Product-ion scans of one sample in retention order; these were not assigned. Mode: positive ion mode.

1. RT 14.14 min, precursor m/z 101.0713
W (up to 15%): [89.002]
S (over 50%): [101.071]

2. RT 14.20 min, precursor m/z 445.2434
W (up to 15%): [90.974 92.983 133.080 176.944 266.845 342.216 400.259]
M (15 to 50%): [399.238 443.311]
S (over 50%): [445.245]

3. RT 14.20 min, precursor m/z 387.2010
W (up to 15%): [80.948 135.007 206.895 258.942 326.247 341.190 346.971]
M (15 to 50%): [385.254 385.294]
S (over 50%): [387.205]

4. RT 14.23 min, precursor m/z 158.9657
W (up to 15%): [158.968]
S (over 50%): [90.976]

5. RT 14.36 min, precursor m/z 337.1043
W (up to 15%): [80.952 82.946 132.991 270.991 279.711 296.334 319.284 335.222]
M (15 to 50%): [135.004]
S (over 50%): [337.102]

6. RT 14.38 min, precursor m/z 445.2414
W (up to 15%): [174.993 218.921 249.262 311.011 385.049 399.225 399.872 443.290 443.334]
S (over 50%): [445.243]

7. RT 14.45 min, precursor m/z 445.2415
W (up to 15%): [139.115 216.929 256.003 256.924 266.877 269.156 274.877 443.296]
M (15 to 50%): [399.233]
S (over 50%): [445.243]

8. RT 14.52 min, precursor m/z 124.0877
W (up to 15%): [123.053 123.093 123.965 124.016 124.057 124.118]
S (over 50%): [124.088]

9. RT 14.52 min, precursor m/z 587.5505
W (up to 15%): [114.066 226.954 418.964 485.312 511.414 555.848 564.998 584.353 584.383]
S (over 50%): [587.549]

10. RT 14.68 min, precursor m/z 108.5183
M (15 to 50%): [105.132]
S (over 50%): [97.010 98.013 106.013]

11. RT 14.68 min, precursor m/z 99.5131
W (up to 15%): [79.005 89.007 98.005]
M (15 to 50%): [88.006]
S (over 50%): [97.011]

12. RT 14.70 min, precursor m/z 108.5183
W (up to 15%): [79.001]
M (15 to 50%): [78.002 88.004 92.115 96.009 97.018 100.011 106.015]
S (over 50%): [87.004 98.015]

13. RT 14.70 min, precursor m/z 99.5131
W (up to 15%): [74.938 87.004 89.003 93.126 95.012 96.007]
M (15 to 50%): [88.005 98.009]
S (over 50%): [97.010]

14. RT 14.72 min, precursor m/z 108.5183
W (up to 15%): [77.998 86.007 95.014 97.010 105.016 106.015 107.018]
S (over 50%): [87.005 96.010 98.014]

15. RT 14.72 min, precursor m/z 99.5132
W (up to 15%): [89.002 90.945 93.006 95.991 96.989 98.007]
M (15 to 50%): [87.004 88.004 96.011]
S (over 50%): [97.010]

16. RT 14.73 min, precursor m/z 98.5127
W (up to 15%): [78.000 86.006 87.074]
M (15 to 50%): [88.006 90.948 97.010]
S (over 50%): [87.004 96.010]

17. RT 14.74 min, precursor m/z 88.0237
M (15 to 50%): [78.001 82.997]
S (over 50%): [86.008]

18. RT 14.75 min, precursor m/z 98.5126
W (up to 15%): [78.000 78.998 86.010 88.007 90.947 95.007 96.090]
M (15 to 50%): [97.012]
S (over 50%): [87.004 96.011]

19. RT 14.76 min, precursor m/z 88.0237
M (15 to 50%): [75.944 77.001 84.086]
S (over 50%): [78.000 86.006]

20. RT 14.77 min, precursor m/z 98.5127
W (up to 15%): [78.002 79.005 82.998 90.009 90.948 95.013]
M (15 to 50%): [86.008 97.010]
S (over 50%): [87.005 96.010]

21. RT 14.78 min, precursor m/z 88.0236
M (15 to 50%): [77.000]
S (over 50%): [78.001 86.009]

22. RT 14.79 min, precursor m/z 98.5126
W (up to 15%): [77.998 86.007 88.004 88.024 90.949 95.011 96.109 97.010]
S (over 50%): [87.005 96.010]

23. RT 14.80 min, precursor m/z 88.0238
W (up to 15%): [76.086 77.002 84.000]
M (15 to 50%): [77.998 88.022]
S (over 50%): [86.007]

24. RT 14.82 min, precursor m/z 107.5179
W (up to 15%): [85.919 93.024 97.952 98.016]
M (15 to 50%): [77.002 88.954 95.012 96.006]
S (over 50%): [86.007 87.005]

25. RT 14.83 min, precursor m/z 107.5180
W (up to 15%): [80.010 87.005 88.022 88.982 93.021 104.018]
M (15 to 50%): [93.066 98.016]
S (over 50%): [86.007 95.015]

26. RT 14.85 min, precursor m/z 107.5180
W (up to 15%): [76.994 93.016 96.013 98.013 99.948 104.019 105.030]
M (15 to 50%): [87.006 95.013]
S (over 50%): [86.007]

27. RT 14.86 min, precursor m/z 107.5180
W (up to 15%): [88.952 93.019 95.007 99.010 99.948 101.008 105.015]
M (15 to 50%): [87.004 96.009]
S (over 50%): [86.006]

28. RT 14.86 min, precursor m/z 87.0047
M (15 to 50%): [78.002 84.015]
S (over 50%): [87.005]

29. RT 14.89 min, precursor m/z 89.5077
W (up to 15%): [77.998 86.006]
S (over 50%): [87.005]

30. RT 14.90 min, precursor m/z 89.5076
W (up to 15%): [77.998 86.006 87.095]
S (over 50%): [87.005]

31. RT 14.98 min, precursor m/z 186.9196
M (15 to 50%): [105.937 114.971 117.981 118.943 119.977 153.956 161.944 161.968]
S (over 50%): [163.941 181.952]

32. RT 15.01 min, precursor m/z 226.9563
W (up to 15%): [179.982]
M (15 to 50%): [118.948 145.920 155.971 161.945 163.965]
S (over 50%): [163.943 181.950 186.959 204.969]

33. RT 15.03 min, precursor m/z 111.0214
W (up to 15%): [86.004 88.006 97.011 98.011 99.012 99.950 105.016 107.015]
M (15 to 50%): [96.010]
S (over 50%): [87.006]

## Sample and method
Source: Mus musculus
Acquired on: maXis
Preparation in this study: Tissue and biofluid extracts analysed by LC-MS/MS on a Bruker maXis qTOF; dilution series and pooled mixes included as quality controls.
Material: fetal brain
Treatment: poly I:C, no Streptococcus
Project: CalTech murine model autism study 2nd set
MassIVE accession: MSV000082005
